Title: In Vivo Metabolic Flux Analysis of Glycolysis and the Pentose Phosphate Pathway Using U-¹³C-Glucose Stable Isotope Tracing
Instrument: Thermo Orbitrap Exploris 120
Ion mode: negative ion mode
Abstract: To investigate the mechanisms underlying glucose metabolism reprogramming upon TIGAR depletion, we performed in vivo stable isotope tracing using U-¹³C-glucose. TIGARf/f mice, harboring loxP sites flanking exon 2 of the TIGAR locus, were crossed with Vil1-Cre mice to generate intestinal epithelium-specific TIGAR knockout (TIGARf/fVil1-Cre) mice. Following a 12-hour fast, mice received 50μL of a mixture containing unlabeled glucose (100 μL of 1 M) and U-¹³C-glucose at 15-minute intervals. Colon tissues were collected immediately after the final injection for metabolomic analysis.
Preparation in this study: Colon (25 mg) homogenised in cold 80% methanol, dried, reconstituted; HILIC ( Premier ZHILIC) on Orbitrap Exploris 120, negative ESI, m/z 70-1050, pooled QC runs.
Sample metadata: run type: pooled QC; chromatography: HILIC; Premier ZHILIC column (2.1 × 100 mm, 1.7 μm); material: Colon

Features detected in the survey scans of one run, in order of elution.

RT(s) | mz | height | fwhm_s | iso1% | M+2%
347 | 563.0320 | 6.9e5 | 3 | - | -
347 | 685.0065 | 4.3e5 | 2 | - | -
347 | 293.1794 | 3.1e5 | 3 | - | -
347 | 806.9969 | 2.8e5 | 1 | - | -
347 | 571.0677 | 2.8e5 | 1 | - | -
347 | 535.5859 | 2.6e5 | 8 | 65 | -
347 | 203.0866 | 1.1e6 | 5 | - | -
347 | 637.0578 | 8.1e5 | 2 | 16 | -
347 | 535.0372 | 1.7e6 | 2 | 20 | 8
347 | 535.0844 | 7.8e5 | 9 | - | -
347 | 583.1990 | 4.8e5 | 3 | 43 | -
348 | 519.0412 | 1.4e6 | 2 | - | -
348 | 192.0180 | 9.5e5 | 2 | - | -
348 | 289.9949 | 8.1e5 | 2 | - | -
348 | 632.1000 | 7.6e5 | 2 | - | -
348 | 730.0769 | 6.2e5 | 2 | - | -
348 | 120.9809 | 3.7e5 | 2 | - | -
348 | 312.0032 | 3.3e5 | 5 | - | -
348 | 340.9370 | 3.1e5 | 2 | - | -
348 | 848.0931 | 2.8e5 | 2 | - | -
348 | 617.0183 | 2.6e5 | 2 | - | -
348 | 112.0517 | 1.0e6 | 4 | - | -
348 | 452.0477 | 6.7e5 | 2 | - | -
348 | 399.0463 | 5.3e5 | 2 | - | -
348 | 405.9823 | 4.3e5 | 3 | - | -
348 | 483.0311 | 3.3e5 | 2 | - | -
348 | 308.0055 | 1.2e6 | 3 | - | -
348 | 111.0088 | 9.6e5 | 4 | - | -
349 | 338.9887 | 1.5e6 | 3 | - | -
349 | 298.0238 | 9.7e5 | 3 | 8 | -
349 | 470.0582 | 4.3e5 | 2 | - | -
349 | 112.0517 | 1.1e6 | 4 | - | -
349 | 194.9004 | 7.8e5 | 4 | - | -
349 | 501.0417 | 7.7e5 | 1 | 21 | -
349 | 226.0391 | 6.3e5 | 2 | - | -
349 | 280.0133 | 4.9e5 | 2 | - | -
349 | 208.0285 | 4.2e5 | 2 | - | -
349 | 149.9867 | 3.8e5 | 2 | - | -
349 | 391.0326 | 3.5e5 | 2 | - | -
349 | 254.0340 | 3.3e5 | 2 | - | -
349 | 236.0234 | 3.2e5 | 2 | - | -
349 | 194.9465 | 2.5e6 | 3 | - | -
349 | 178.8843 | 2.5e6 | 2 | - | -
349 | 197.8950 | 1.7e6 | 2 | 12 | -
349 | 409.0431 | 6.5e5 | 2 | 18 | -
349 | 166.0179 | 3.4e5 | 2 | - | -
349 | 179.8844 | 3.3e5 | 3 | - | -
349 | 519.0522 | 1.6e6 | 2 | 16 | 6
349 | 356.9993 | 1.1e6 | 2 | 8 | -
349 | 140.0118 | 9.0e5 | 1 | - | -
349 | 168.9909 | 3.9e5 | 2 | - | -
349 | 296.8202 | 3.4e5 | 2 | - | -
349 | 268.9160 | 3.1e5 | 2 | - | -
349 | 711.1057 | 2.6e5 | 2 | - | -
350 | 116.9285 | 5.1e5 | 5 | - | -
350 | 216.9285 | 2.8e5 | 2 | - | -
350 | 135.0299 | 2.2e6 | 4 | - | -
350 | 392.8832 | 3.6e5 | 2 | - | -
350 | 105.0193 | 4.8e5 | 3 | - | -
351 | 322.0446 | 2.1e6 | 2 | 11 | -
351 | 89.0244 | 1.6e6 | 2 | - | -
351 | 116.9830 | 4.1e5 | 5 | - | -
351 | 259.9706 | 3.5e5 | 5 | - | -
351 | 391.0552 | 3.0e5 | 3 | 16 | -
351 | 618.0037 | 2.8e5 | 3 | - | -
351 | 563.0443 | 2.6e5 | 12 | - | -
351 | 135.0299 | 2.1e6 | 2 | - | -
351 | 237.9887 | 1.5e6 | 3 | - | -
351 | 219.9781 | 9.8e5 | 3 | - | -
351 | 173.0091 | 5.6e5 | 2 | - | -
351 | 661.0460 | 4.0e5 | 2 | - | -
351 | 759.0228 | 3.4e5 | 3 | 10 | -
351 | 217.9891 | 3.2e5 | 3 | - | -
351 | 379.0077 | 2.8e5 | 2 | - | -
351 | 434.9274 | 2.7e5 | 4 | - | -
351 | 281.0309 | 1.3e6 | 2 | 5 | -
351 | 802.0651 | 4.8e5 | 2 | 12 | -
351 | 303.0129 | 4.7e5 | 3 | - | -
351 | 478.9674 | 4.4e5 | 3 | - | -
351 | 900.0420 | 3.5e5 | 2 | - | -
351 | 154.9656 | 3.4e5 | 3 | - | -
351 | 563.5439 | 3.2e5 | 8 | - | -
351 | 133.0177 | 2.9e5 | 2 | - | -
351 | 943.0840 | 2.8e5 | 2 | - | -
351 | 845.1071 | 2.7e5 | 2 | - | -
352 | 435.9252 | 4.3e5 | 4 | - | -
352 | 256.9505 | 3.5e5 | 5 | - | -
352 | 477.9698 | 2.7e5 | 2 | - | -
352 | 135.0299 | 2.2e6 | 1 | - | -
352 | 87.0087 | 7.1e5 | 2 | - | -
352 | 89.0244 | 1.3e6 | 2 | - | -
352 | 112.0517 | 1.0e6 | 1 | - | -
352 | 116.9285 | 6.1e5 | 2 | - | -
353 | 173.0091 | 5.3e5 | 2 | - | -
353 | 444.0913 | 3.6e5 | 2 | 16 | -
353 | 586.0594 | 1.5e6 | 4 | 24 | 6
353 | 75.0088 | 4.0e5 | 7 | - | -
353 | 112.0517 | 1.0e6 | 6 | - | -
353 | 261.0381 | 8.5e5 | 2 | 9 | -
353 | 621.0376 | 6.0e5 | 2 | 20 | 6
353 | 368.9993 | 3.3e5 | 11 | 12 | -
354 | 134.0472 | 5.7e5 | 3 | - | -
354 | 173.0092 | 4.5e5 | 4 | 11 | -
354 | 356.9993 | 4.4e5 | 2 | - | -
354 | 358.9477 | 1.1e6 | 3 | 10 | 4
354 | 94.9808 | 4.6e5 | 3 | - | -
354 | 519.0522 | 3.6e5 | 2 | 19 | -
355 | 138.9707 | 1.1e6 | 2 | - | -
355 | 549.0629 | 4.3e5 | 2 | 19 | -
355 | 199.0013 | 3.8e5 | 3 | - | -
355 | 194.9465 | 3.8e5 | 1 | - | -
355 | 579.0734 | 3.3e5 | 2 | 19 | -
355 | 388.9583 | 2.3e6 | 2 | 9 | 3
355 | 124.0074 | 1.8e6 | 2 | - | -
355 | 116.9286 | 1.1e6 | 3 | - | -
355 | 75.0088 | 7.5e5 | 2 | - | -
355 | 282.0289 | 4.9e5 | 2 | 12 | -
356 | 306.9399 | 3.9e5 | 3 | - | -
356 | 319.0436 | 1.2e6 | 3 | 12 | -
356 | 178.8843 | 1.0e6 | 5 | - | -
356 | 140.0118 | 7.8e5 | 2 | - | -
356 | 75.0088 | 7.6e5 | 2 | - | -
356 | 134.0176 | 6.5e5 | 4 | - | -
356 | 418.9687 | 5.9e5 | 3 | 12 | -
356 | 141.0169 | 4.3e5 | 7 | - | -
356 | 522.9536 | 4.1e5 | 3 | 16 | -
356 | 302.0647 | 3.3e5 | 2 | - | -
356 | 194.9005 | 3.0e5 | 5 | - | -
356 | 655.8664 | 2.7e5 | 3 | 24 | -
357 | 502.9202 | 1.9e6 | 2 | 15 | 3
357 | 806.9971 | 8.3e5 | 2 | 20 | -
357 | 435.1191 | 4.6e5 | 3 | 17 | -
357 | 424.9768 | 4.6e5 | 3 | 10 | -
357 | 265.1479 | 4.4e5 | 6 | - | -
357 | 557.8893 | 3.3e5 | 3 | 18 | -
357 | 323.0286 | 3.2e5 | 4 | - | -
357 | 766.0530 | 1.3e6 | 2 | 26 | 7
357 | 197.8950 | 7.0e5 | 5 | - | -
357 | 165.0405 | 5.6e5 | 13 | - | -
357 | 96.9601 | 4.7e5 | 5 | - | -
357 | 459.9123 | 4.7e5 | 3 | - | -
357 | 480.9722 | 3.1e5 | 2 | - | -
357 | 268.9160 | 1.4e6 | 2 | - | -
357 | 457.1006 | 1.2e6 | 2 | 17 | -
357 | 725.1087 | 8.5e5 | 2 | 27 | 8
357 | 519.9334 | 3.9e5 | 3 | 21 | -
357 | 458.9146 | 3.3e5 | 3 | - | -
357 | 482.0096 | 2.7e5 | 3 | - | -
357 | 168.9909 | 1.7e6 | 2 | 5 | 3
357 | 189.0517 | 5.5e5 | 1 | - | -
357 | 274.8722 | 4.7e5 | 5 | - | -
357 | 191.9838 | 4.4e5 | 6 | - | -
357 | 141.0169 | 3.6e5 | 1 | - | -
357 | 384.0326 | 2.8e5 | 3 | 11 | -
357 | 363.0477 | 2.6e5 | 3 | - | -
358 | 194.9058 | 1.4e6 | 5 | - | -
358 | 461.9760 | 4.6e5 | 3 | - | -
358 | 364.0557 | 3.0e5 | 3 | 23 | -
358 | 116.9286 | 1.1e6 | 3 | - | -
358 | 189.0517 | 5.4e5 | 1 | - | -
358 | 216.8538 | 3.8e5 | 6 | - | -
359 | 141.0169 | 4.1e5 | 2 | - | -
359 | 565.0478 | 3.9e5 | 3 | 21 | -
359 | 213.9083 | 3.4e5 | 8 | - | -
359 | 168.0431 | 4.6e5 | 1 | - | -
359 | 86.0328 | 5.6e5 | 2 | 7 | -
360 | 234.9758 | 2.2e6 | 5 | - | -
360 | 387.1174 | 7.3e5 | 4 | 16 | -
360 | 112.0517 | 8.1e5 | 2 | - | -
360 | 132.0303 | 5.5e5 | 3 | 5 | -
361 | 71.0138 | 1.5e6 | 2 | - | -
361 | 140.0118 | 4.3e5 | 4 | - | -
361 | 194.9465 | 2.7e5 | 6 | - | -
361 | 234.9758 | 2.2e6 | 2 | - | -
361 | 646.1681 | 5.3e5 | 4 | 18 | -
362 | 280.0356 | 6.1e5 | 5 | - | -
362 | 829.2341 | 3.0e5 | 4 | - | -
362 | 179.0561 | 4.8e5 | 6 | - | -
362 | 791.2781 | 4.6e5 | 3 | 24 | -
362 | 122.9853 | 2.6e5 | 3 | - | -
362 | 71.0138 | 1.9e6 | 2 | 5 | -
362 | 236.9713 | 9.0e5 | 20 | - | -
362 | 112.0517 | 8.0e5 | 4 | - | -
362 | 179.0561 | 5.1e5 | 4 | - | -
362 | 141.0170 | 5.1e5 | 8 | - | -
362 | 195.0510 | 3.5e5 | 4 | - | -
362 | 608.2120 | 8.1e5 | 4 | 19 | 5
362 | 72.9931 | 4.1e5 | 5 | - | -
362 | 178.0721 | 2.6e5 | 4 | - | -
363 | 147.0299 | 4.4e5 | 5 | 9 | -
363 | 536.0687 | 4.4e5 | 2 | 19 | -
364 | 234.9758 | 2.2e6 | 5 | - | -
364 | 87.0087 | 6.3e5 | 4 | - | -
364 | 129.0194 | 5.4e5 | 2 | - | -
365 | 173.0092 | 7.1e5 | 1 | - | -
365 | 196.8853 | 8.8e5 | 1 | - | -
365 | 280.0262 | 3.3e5 | 3 | - | -
365 | 540.0556 | 5.7e5 | 2 | 17 | 7
366 | 259.8394 | 1.5e6 | 1 | - | -
366 | 377.9935 | 1.2e6 | 2 | 5 | 11
366 | 179.8826 | 6.6e5 | 1 | - | -
366 | 97.9595 | 5.0e5 | 2 | - | -
366 | 216.9094 | 3.3e5 | 2 | - | -
366 | 195.9269 | 3.0e5 | 2 | - | -
366 | 176.9169 | 3.7e5 | 2 | - | -
366 | 196.8853 | 1.3e6 | 2 | - | -
366 | 134.8946 | 3.2e5 | 3 | - | -
366 | 213.8988 | 2.7e5 | 2 | - | -
366 | 79.9573 | 2.7e5 | 2 | - | -
366 | 112.0516 | 7.4e5 | 1 | - | -
367 | 116.9286 | 1.5e6 | 8 | - | -
367 | 174.9374 | 1.0e6 | 4 | - | -
367 | 519.0522 | 3.2e5 | 3 | - | -
367 | 199.0013 | 2.9e5 | 4 | - | -
367 | 203.1037 | 2.8e5 | 3 | - | -
367 | 216.8538 | 4.9e5 | 4 | - | -
367 | 165.0404 | 4.8e5 | 1 | - | -
367 | 332.0307 | 2.7e5 | 3 | 24 | -
367 | 196.8948 | 1.5e6 | 1 | - | -
367 | 146.0459 | 8.3e5 | 1 | 11 | -
368 | 358.9477 | 1.3e6 | 2 | 8 | -
368 | 744.9745 | 2.9e5 | 1 | - | -
368 | 243.0180 | 1.3e6 | 2 | 8 | -
368 | 329.0280 | 7.2e5 | 2 | - | -
368 | 745.9723 | 6.1e5 | 2 | 26 | -
368 | 282.9531 | 3.3e5 | 2 | - | -
368 | 660.8838 | 2.9e5 | 2 | 27 | -
368 | 284.9109 | 2.8e5 | 2 | - | -
368 | 689.0544 | 9.5e5 | 5 | 27 | -
368 | 209.0303 | 3.4e5 | 6 | - | -
368 | 483.9365 | 2.8e5 | 5 | - | -
368 | 118.9986 | 2.7e5 | 5 | - | -
368 | 146.0459 | 2.1e6 | 2 | 4 | -
368 | 165.0405 | 1.3e6 | 5 | - | -
368 | 280.4505 | 1.1e6 | 6 | - | -
368 | 129.0194 | 6.7e5 | 8 | - | -
368 | 711.0230 | 5.7e5 | 5 | - | -
368 | 422.0875 | 5.5e5 | 2 | - | -
368 | 281.4477 | 5.4e5 | 5 | - | -
368 | 417.0164 | 2.8e5 | 2 | - | -
368 | 442.0173 | 2.6e5 | 1 | - | -
369 | 482.9396 | 1.4e6 | 5 | - | -
369 | 203.0865 | 1.3e6 | 1 | - | -
369 | 166.9751 | 9.6e5 | 2 | - | -
369 | 799.9307 | 7.2e5 | 4 | - | -
369 | 179.0561 | 6.5e5 | 5 | - | -
369 | 816.4044 | 5.6e5 | 2 | 74 | -
369 | 128.0353 | 5.4e5 | 2 | - | -
369 | 373.1000 | 5.1e5 | 2 | - | -
369 | 244.9524 | 4.3e5 | 3 | - | -
369 | 262.9630 | 3.9e5 | 2 | - | -
369 | 827.3899 | 3.8e5 | 3 | 67 | -
369 | 563.4060 | 3.1e5 | 3 | - | -
369 | 102.0561 | 3.0e5 | 2 | - | -
369 | 558.0163 | 3.0e5 | 2 | - | -
369 | 500.9500 | 2.9e5 | 4 | - | -
369 | 360.1048 | 2.8e5 | 2 | - | -
369 | 441.2032 | 2.7e5 | 4 | - | -
369 | 652.0466 | 2.6e5 | 2 | - | -
369 | 322.9939 | 2.0e6 | 2 | 9 | -
369 | 427.8515 | 1.1e6 | 4 | - | -
369 | 87.0087 | 8.5e5 | 8 | - | -
369 | 524.9615 | 8.2e5 | 4 | - | -
369 | 481.9420 | 8.1e5 | 6 | - | -
369 | 621.9293 | 7.8e5 | 6 | - | -
369 | 622.9271 | 7.0e5 | 6 | 42 | -
369 | 202.0263 | 5.5e5 | 4 | - | -
369 | 135.0299 | 5.0e5 | 6 | - | -
369 | 426.8536 | 4.2e5 | 5 | - | -
369 | 236.9769 | 3.2e5 | 20 | - | -
369 | 243.0275 | 2.9e5 | 2 | - | -
369 | 325.1844 | 2.9e5 | 4 | - | -
369 | 301.4746 | 2.8e5 | 4 | - | -
369 | 534.4474 | 2.1e6 | 4 | 38 | -
369 | 545.4318 | 2.0e6 | 4 | 54 | -
369 | 265.1479 | 1.4e6 | 4 | - | -
369 | 603.9563 | 9.4e5 | 4 | 16 | -
369 | 809.9156 | 7.0e5 | 3 | 45 | -
369 | 147.0299 | 7.0e5 | 4 | - | -
369 | 523.9904 | 5.6e5 | 2 | - | -
369 | 806.9197 | 3.2e5 | 2 | 71 | -
369 | 278.8716 | 2.8e5 | 3 | - | -
369 | 291.0834 | 2.7e5 | 3 | - | -
369 | 281.4517 | 2.7e5 | 4 | - | -
369 | 306.0766 | 1.1e6 | 3 | 15 | -
369 | 201.0710 | 9.7e5 | 3 | - | -
369 | 1012.9835 | 9.6e5 | 3 | 25 | -
369 | 547.9449 | 8.9e5 | 3 | - | -
369 | 607.9241 | 7.8e5 | 3 | 18 | -
369 | 126.4981 | 6.5e5 | 3 | - | -
369 | 158.9234 | 4.9e5 | 2 | - | -
369 | 339.1999 | 3.0e5 | 4 | - | -
369 | 511.0051 | 2.8e5 | 2 | - | -
369 | 815.9049 | 2.8e5 | 5 | - | -
369 | 272.4805 | 2.7e5 | 2 | - | -
369 | 1035.4536 | 2.7e5 | 3 | - | -
370 | 781.4557 | 2.1e6 | 3 | 87 | -
370 | 264.4740 | 1.9e6 | 3 | 20 | -
370 | 798.9302 | 1.8e6 | 4 | 72 | -
370 | 338.9887 | 8.9e5 | 5 | - | -
370 | 158.9256 | 6.4e5 | 2 | - | -
370 | 583.9654 | 5.4e5 | 2 | - | -
370 | 195.0510 | 5.3e5 | 3 | - | -
370 | 408.0115 | 5.0e5 | 3 | - | -
370 | 605.9137 | 4.7e5 | 3 | - | -
370 | 789.4449 | 4.4e5 | 4 | 67 | -
370 | 792.4414 | 3.8e5 | 3 | 112 | -
370 | 545.9681 | 2.9e5 | 2 | - | -
370 | 553.4211 | 2.8e5 | 2 | - | -
370 | 405.2679 | 2.7e5 | 4 | - | -
370 | 203.0866 | 1.4e6 | 2 | - | -
370 | 528.4581 | 1.3e6 | 3 | 93 | -
370 | 533.9481 | 1.1e6 | 4 | - | -
370 | 158.9391 | 9.6e5 | 4 | - | -
370 | 544.9330 | 8.9e5 | 5 | - | -
370 | 798.4308 | 7.6e5 | 4 | - | -
370 | 231.1350 | 6.5e5 | 3 | - | -
370 | 203.0231 | 5.6e5 | 5 | - | -
370 | 535.9457 | 5.6e5 | 3 | 50 | -
370 | 800.4310 | 5.6e5 | 4 | 36 | -
370 | 466.0021 | 5.2e5 | 3 | 21 | -
370 | 810.4157 | 4.6e5 | 4 | 69 | -
370 | 346.0558 | 3.7e5 | 6 | - | -
370 | 266.1513 | 2.8e5 | 4 | - | -
370 | 384.9842 | 2.7e5 | 2 | - | -
370 | 800.9323 | 2.7e5 | 4 | 76 | -
370 | 178.0721 | 2.6e5 | 2 | - | -
370 | 1034.9528 | 1.2e6 | 4 | 62 | 26
370 | 543.9445 | 3.9e5 | 6 | - | -
370 | 236.0234 | 3.2e5 | 3 | - | -
370 | 293.1795 | 3.5e5 | 4 | - | -
370 | 793.4409 | 3.3e5 | 2 | - | -
371 | 527.9701 | 6.0e5 | 6 | - | -
371 | 254.9816 | 3.2e5 | 2 | - | -
371 | 478.0869 | 3.1e5 | 2 | - | -
371 | 312.4639 | 2.7e5 | 3 | - | -
371 | 196.8948 | 1.5e6 | 1 | - | -
371 | 112.0517 | 8.0e5 | 6 | - | -
371 | 73.0295 | 2.6e5 | 11 | - | -
371 | 625.9351 | 4.7e5 | 6 | - | -
372 | 178.8843 | 3.4e5 | 4 | - | -
372 | 393.4902 | 3.4e5 | 2 | 36 | -
372 | 96.9601 | 2.2e6 | 3 | - | -
372 | 562.4074 | 3.8e5 | 4 | - | -
372 | 88.0404 | 3.5e5 | 34 | - | -
372 | 196.8949 | 1.8e6 | 2 | - | -
372 | 356.9898 | 1.7e6 | 2 | 6 | 7
373 | 336.9999 | 3.4e5 | 3 | - | -
373 | 173.0091 | 6.7e5 | 7 | - | -
373 | 400.0490 | 3.3e5 | 2 | 18 | -
373 | 445.0155 | 3.2e5 | 3 | - | -
373 | 241.0595 | 1.3e6 | 4 | 7 | 10
374 | 275.0885 | 2.3e6 | 2 | 12 | -
374 | 115.0037 | 1.7e6 | 2 | - | -
374 | 480.0931 | 4.2e5 | 2 | 19 | -
374 | 660.8832 | 3.9e5 | 5 | 23 | -
374 | 179.0561 | 3.2e5 | 4 | - | -
374 | 78.9590 | 2.0e6 | 2 | - | -
374 | 192.0231 | 1.0e6 | 8 | - | -
375 | 234.9758 | 1.5e6 | 3 | - | -
375 | 96.9696 | 1.8e6 | 6 | - | -
375 | 284.9110 | 9.2e5 | 3 | - | -
375 | 168.0431 | 6.1e5 | 5 | - | -
375 | 226.9419 | 4.3e5 | 3 | - | -
375 | 621.0376 | 4.2e5 | 4 | 23 | -
375 | 303.0835 | 2.6e5 | 3 | 16 | -
376 | 234.9758 | 1.6e6 | 2 | - | -
376 | 317.0991 | 1.9e6 | 2 | 15 | -
376 | 173.0092 | 1.1e6 | 4 | - | -
376 | 336.0161 | 7.1e5 | 3 | 8 | -
376 | 402.0807 | 3.5e5 | 3 | 11 | -
376 | 417.0244 | 3.4e5 | 2 | 16 | -
377 | 85.0295 | 4.2e5 | 6 | - | -
377 | 254.9911 | 3.4e5 | 2 | - | -
377 | 87.0087 | 7.8e5 | 4 | - | -
377 | 168.0302 | 5.7e5 | 2 | 8 | -
378 | 116.9286 | 2.4e6 | 7 | - | -
378 | 289.0678 | 2.1e6 | 2 | 13 | 2
378 | 388.9930 | 1.3e6 | 2 | 13 | 4
378 | 112.0517 | 6.9e5 | 8 | - | -
378 | 132.0303 | 3.2e5 | 3 | - | -
378 | 117.9287 | 3.0e5 | 3 | - | -
378 | 285.0729 | 3.0e5 | 3 | 16 | -
378 | 179.0561 | 3.0e5 | 12 | - | -
378 | 115.0037 | 1.7e6 | 5 | - | -
378 | 234.9758 | 1.7e6 | 3 | 7 | -
378 | 338.0665 | 5.8e5 | 2 | 13 | -
378 | 229.0466 | 4.2e5 | 3 | 11 | -
378 | 227.0674 | 2.6e5 | 2 | - | -
378 | 129.0194 | 6.1e5 | 1 | - | -
378 | 168.9893 | 5.9e5 | 2 | - | -
378 | 386.0334 | 3.9e5 | 3 | - | -
379 | 85.0295 | 4.1e5 | 1 | - | -
379 | 134.0473 | 6.6e5 | 4 | - | -
379 | 129.0194 | 6.3e5 | 2 | - | -
379 | 134.8947 | 4.6e5 | 10 | - | -
380 | 71.0139 | 2.7e5 | 7 | - | -
380 | 272.8832 | 2.6e5 | 10 | - | -
380 | 96.9696 | 7.6e5 | 6 | - | -
381 | 85.0295 | 4.9e5 | 2 | - | -
